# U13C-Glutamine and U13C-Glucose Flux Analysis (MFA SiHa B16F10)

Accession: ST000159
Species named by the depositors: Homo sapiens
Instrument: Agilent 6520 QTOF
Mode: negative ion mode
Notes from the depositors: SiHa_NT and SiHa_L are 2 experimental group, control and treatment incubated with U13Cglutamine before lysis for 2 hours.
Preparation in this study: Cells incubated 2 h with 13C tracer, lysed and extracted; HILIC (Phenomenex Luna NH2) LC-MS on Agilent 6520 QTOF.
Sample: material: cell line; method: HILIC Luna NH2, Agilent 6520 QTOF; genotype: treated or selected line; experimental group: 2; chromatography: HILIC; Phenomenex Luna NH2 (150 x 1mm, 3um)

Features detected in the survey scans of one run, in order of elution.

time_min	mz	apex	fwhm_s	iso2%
11.47	736.950	2.3e3	9	-
11.47	709.985	1.8e3	15	-
11.47	628.935	1.4e3	4	-
11.47	830.940	1.3e3	12	-
11.47	793.933	1.3e3	9	-
11.47	897.934	1.2e3	18	-
11.47	849.987	1.2e3	21	-
11.47	832.958	1.2e3	23	-
11.49	553.043	3.2e3	24	-
11.49	510.027	3.0e3	12	-
11.49	635.043	2.5e3	9	-
11.49	630.971	2.2e3	21	-
11.49	705.998	2.0e3	31	-
11.49	484.091	1.9e3	12	-
11.49	777.956	1.4e3	5	-
11.49	748.946	1.4e3	22	-
11.49	272.102	1.2e3	5	-
11.50	695.948	1.4e3	16	-
11.50	649.020	1.2e3	6	-
11.52	1020.988	2.9e3	7	-
11.52	329.990	2.3e3	21	-
11.52	413.001	1.9e3	47	-
11.52	936.980	1.6e3	10	-
11.52	764.974	1.6e3	20	-
11.52	320.085	1.6e3	13	-
11.52	659.001	1.4e3	10	-
11.52	695.937	1.3e3	22	-
11.52	225.025	1.2e3	67	-
11.52	334.146	1.2e3	10	-
11.52	735.945	1.2e3	42	-
11.52	899.937	1.1e3	17	-
11.54	799.937	1.4e3	7	-
11.54	822.999	1.4e3	30	-
11.54	830.925	1.3e3	15	-
11.54	788.930	1.3e3	7	-
11.54	1021.962	1.1e3	12	-
11.55	792.933	3.9e3	47	-
11.55	630.959	2.1e3	7	-
11.55	736.938	2.0e3	21	-
11.55	768.959	1.9e3	22	-
11.55	898.911	1.6e3	7	-
11.55	448.264	1.6e3	9	-
11.55	872.943	1.5e3	10	-
11.55	908.938	1.4e3	31	-
11.55	876.944	1.3e3	9	-
11.55	693.966	1.3e3	13	-
11.55	727.972	1.3e3	15	-
11.55	815.941	1.3e3	42	-
11.55	466.962	1.3e3	13	-
11.55	336.028	1.2e3	7	-
11.57	615.984	2.5e3	7	-
11.57	522.954	2.2e3	25	-
11.57	763.960	1.7e3	7	-
11.57	446.979	1.7e3	30	-
11.57	900.926	1.6e3	8	-
11.57	1032.924	1.5e3	7	-
11.57	850.944	1.4e3	20	-
11.57	649.006	1.3e3	16	-
11.57	791.965	1.3e3	12	-
11.57	777.935	1.3e3	7	-
11.57	836.935	1.2e3	17	-
11.57	859.935	1.2e3	8	-
11.57	653.936	1.2e3	11	-
11.57	846.952	1.2e3	12	-
11.57	911.932	1.2e3	10	-
11.57	612.949	1.1e3	10	-
11.59	822.012	3.2e3	7	-
11.59	672.979	1.7e3	23	-
11.59	560.978	1.5e3	10	-
11.59	958.963	1.4e3	10	-
11.59	263.101	1.3e3	10	-
11.59	566.090	1.2e3	7	-
11.59	827.933	1.1e3	13	-
11.59	418.034	1.1e3	18	-
11.59	978.909	1.1e3	7	-
11.59	475.302	1.1e3	4	-
11.60	516.959	4.0e3	54	-
11.60	634.938	1.7e3	6	-
11.60	709.976	1.5e3	20	-
11.60	816.911	1.5e3	5	-
11.60	601.952	1.2e3	8	-
11.60	942.962	1.1e3	16	-
11.62	701.019	1.8e3	19	-
11.62	396.975	1.3e3	25	-
11.62	650.911	1.2e3	15	-
11.62	1120.936	1.1e3	15	-
11.64	635.037	2.3e3	34	-
11.64	258.987	2.2e3	83	-
11.64	494.998	1.7e3	7	-
11.64	896.897	1.6e3	48	-
11.64	320.976	1.5e3	7	-
11.64	790.932	1.5e3	14	-
11.64	1042.992	1.5e3	15	-
11.64	985.990	1.4e3	14	-
11.64	967.970	1.3e3	21	-
11.64	339.159	1.2e3	11	-
11.64	912.929	1.2e3	14	-
11.65	586.995	4.1e3	37	-
11.65	798.028	2.4e3	19	-
11.65	724.966	1.9e3	10	-
